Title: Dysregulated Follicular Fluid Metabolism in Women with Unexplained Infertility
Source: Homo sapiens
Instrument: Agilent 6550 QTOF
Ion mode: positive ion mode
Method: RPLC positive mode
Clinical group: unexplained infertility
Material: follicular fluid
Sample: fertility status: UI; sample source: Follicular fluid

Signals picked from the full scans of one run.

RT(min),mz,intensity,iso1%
11.85,860.6020,2.4e3,53
11.85,819.5996,2.1e3,-
11.85,912.8600,1.9e3,59
11.85,716.6227,1.8e3,-
11.85,647.5668,1.6e3,-
11.85,523.4639,1.6e3,-
11.85,714.6084,1.6e3,-
11.85,547.4637,1.6e3,-
11.85,664.5918,1.4e3,-
11.85,910.8452,1.2e3,-
11.85,807.8151,1.1e3,-
11.85,794.7098,1.1e3,-
11.85,203.1759,1.0e3,-
11.85,381.3447,9.7e2,-
11.85,895.8516,9.7e2,-
11.85,108.0553,9.4e2,-
11.85,149.1298,9.1e2,-
11.85,779.5927,8.4e2,-
11.85,844.6090,8.4e2,-
11.85,754.5750,7.1e2,-
11.90,922.7734,1.6e4,60
11.90,855.7297,1.5e4,63
11.90,718.6397,1.5e4,50
11.90,771.6179,1.5e4,-
11.90,886.7745,1.2e4,59
11.90,822.7428,1.0e4,52
11.90,666.6084,8.6e3,44
11.90,549.4797,7.9e3,35
11.90,948.7884,6.8e3,55
11.90,599.4942,5.5e3,39
11.90,920.7583,4.6e3,72
11.90,671.5645,4.3e3,40
11.90,894.7389,3.3e3,59
11.90,673.5810,3.1e3,48
11.90,704.6215,2.7e3,41
11.90,573.4789,2.7e3,-
11.90,649.5815,2.2e3,50
11.90,946.7712,2.1e3,72
11.90,147.1141,1.9e3,-
11.90,680.6238,1.6e3,64
11.90,243.2064,1.6e3,-
11.90,257.2217,1.6e3,-
11.90,135.1146,1.6e3,-
11.90,175.1446,1.5e3,-
11.90,305.2429,1.4e3,-
11.90,868.7261,1.3e3,72
11.90,914.8722,1.3e3,-
11.90,563.4948,1.3e3,-
11.90,743.6406,1.2e3,-
11.90,115.0520,1.2e3,-
11.90,972.7868,9.7e2,-
11.90,632.6236,8.8e2,-
11.90,944.7562,7.5e2,-
11.90,795.7811,6.2e2,-
11.90,630.6092,5.8e2,-
11.96,950.8044,1.6e4,62
11.96,551.4951,1.5e4,36
11.96,862.7740,1.3e4,54
11.96,864.7884,1.3e4,52
11.96,859.7600,1.1e4,-
11.96,914.8039,1.1e4,57
11.96,860.7613,1.0e4,44
11.96,694.6399,7.6e3,51
11.96,912.7882,6.4e3,66
11.96,864.6386,6.1e3,60
11.96,824.7562,5.6e3,47
11.96,908.7475,5.6e3,61
11.96,906.7454,5.2e3,-
11.96,910.7719,4.0e3,49
11.96,938.8036,2.9e3,60
11.96,837.7607,2.6e3,-
11.96,929.7461,2.3e3,-
11.96,863.6785,2.3e3,-
11.96,161.1295,2.2e3,-
11.96,833.7437,2.1e3,-
11.96,974.8036,2.1e3,71
11.96,936.7885,1.9e3,75
11.96,625.5083,1.2e3,-
11.96,934.7749,8.4e2,-
11.96,287.2683,8.3e2,-
11.96,506.3525,6.0e2,-
12.02,954.8336,1.5e4,55
12.02,916.8196,1.4e4,60
12.02,907.7583,6.1e3,-
12.02,856.6318,3.3e3,55
12.02,976.8183,3.0e3,55
12.02,978.8331,3.0e3,62
12.02,940.8170,2.6e3,62
12.02,942.8294,2.4e3,50
12.02,777.6149,2.3e3,27
12.02,894.8412,1.5e3,-
12.02,630.5439,5.7e2,-
12.07,807.6231,1.5e4,-
12.07,874.6570,1.2e4,54
12.07,918.8336,8.3e3,55
12.07,866.6535,6.9e3,49
12.07,841.6376,5.9e3,-
12.07,781.6077,5.9e3,-
12.07,892.6684,2.5e3,65
12.07,980.8487,2.4e3,69
12.07,944.8470,1.6e3,60
12.11,900.6718,6.6e3,63
12.11,899.6583,1.3e3,-
12.11,890.6524,7.1e2,-
12.19,902.6883,1.6e4,62
12.19,842.6512,6.0e3,47
12.19,868.6662,3.5e3,55
12.19,928.7030,1.2e3,-
12.19,918.6820,8.0e2,-
12.23,821.6369,1.1e4,-
12.23,894.6830,3.9e3,53
12.23,844.6683,3.1e3,53
12.23,920.6972,1.4e3,-
12.23,308.2898,1.0e3,-
12.23,124.9977,7.9e2,-
12.23,967.8121,7.1e2,-
12.28,930.7209,1.2e3,59
12.28,427.3535,6.7e2,-
12.35,906.7181,1.3e4,48
12.35,870.6819,5.0e3,59
12.35,896.6955,2.2e3,-
12.35,932.7334,9.6e2,-
12.35,825.1562,9.0e2,-
12.35,157.0229,8.1e2,-
12.39,856.7028,1.5e4,-
12.39,921.7034,7.5e2,-
12.46,882.7151,6.4e3,-
12.46,426.3130,2.0e3,58
12.46,820.1417,2.0e3,-
12.46,413.3024,1.1e3,-
12.46,841.1354,8.5e2,-
12.52,833.1482,1.8e3,-
12.52,368.2750,1.1e3,-
12.52,819.1434,9.1e2,-
12.52,642.5056,8.2e2,-
12.57,827.1528,1.5e3,-
12.64,897.7001,1.3e3,-
12.64,427.3205,1.2e3,-
12.64,524.4442,1.2e3,-
12.64,826.1567,1.1e3,-
12.64,740.5155,9.9e2,-
12.64,568.4651,8.0e2,-
12.70,821.1461,1.7e3,-
12.75,849.6641,5.2e3,-
12.75,872.6963,3.2e3,52
12.75,883.7206,2.8e3,72
12.75,834.1550,2.3e3,-
12.75,837.1628,1.7e3,-
12.82,857.7067,7.8e3,79
12.82,833.6976,6.7e3,52
12.82,908.7324,3.8e3,56
12.82,835.1598,2.3e3,-
12.82,871.6175,1.7e3,-
12.82,864.6839,1.6e3,-
12.82,824.1522,1.5e3,-
12.82,330.3314,1.1e3,-
12.88,843.7180,1.4e4,47
12.88,898.7128,2.5e3,-
12.88,887.5958,2.1e3,65
12.88,846.6823,1.7e3,-
12.88,860.7257,1.4e3,-
12.88,532.3984,1.2e3,-
12.93,893.6121,6.3e3,66
12.93,889.6097,2.9e3,60
12.93,863.6332,2.1e3,-
13.00,895.6264,1.0e4,48
13.00,905.5789,2.5e3,64
13.00,907.5890,1.7e3,85
13.00,865.6947,1.5e3,-
13.00,776.5870,1.5e3,-
13.04,637.2965,6.1e3,38
13.04,881.6119,3.5e3,66
13.04,867.5966,3.2e3,53
13.04,859.7208,2.9e3,-
13.04,750.5336,1.8e3,-
13.04,957.6199,1.7e3,-
13.09,286.1394,6.9e3,-
13.09,953.5780,3.1e3,68
13.09,874.7064,1.5e3,-
13.09,424.3529,1.3e3,-
13.09,859.6008,1.3e3,-
13.15,415.2054,1.4e4,27
13.15,432.2319,1.0e4,30
13.15,429.3664,4.0e3,-
13.15,569.5631,3.1e3,-
13.15,105.0680,2.2e3,-
13.15,955.5924,2.1e3,68
13.15,317.2406,2.0e3,-
13.15,398.3196,1.9e3,-
13.15,360.3094,1.8e3,-
13.15,873.6333,1.8e3,-
13.21,512.4963,1.7e4,37
13.21,638.5628,3.2e3,-
13.21,400.3356,2.8e3,-
13.21,951.5667,2.1e3,-
13.21,716.6226,2.0e3,-
13.21,576.3232,1.9e3,-
13.21,424.3367,1.8e3,-
13.21,912.7876,1.6e3,-
13.26,274.2697,1.5e4,-
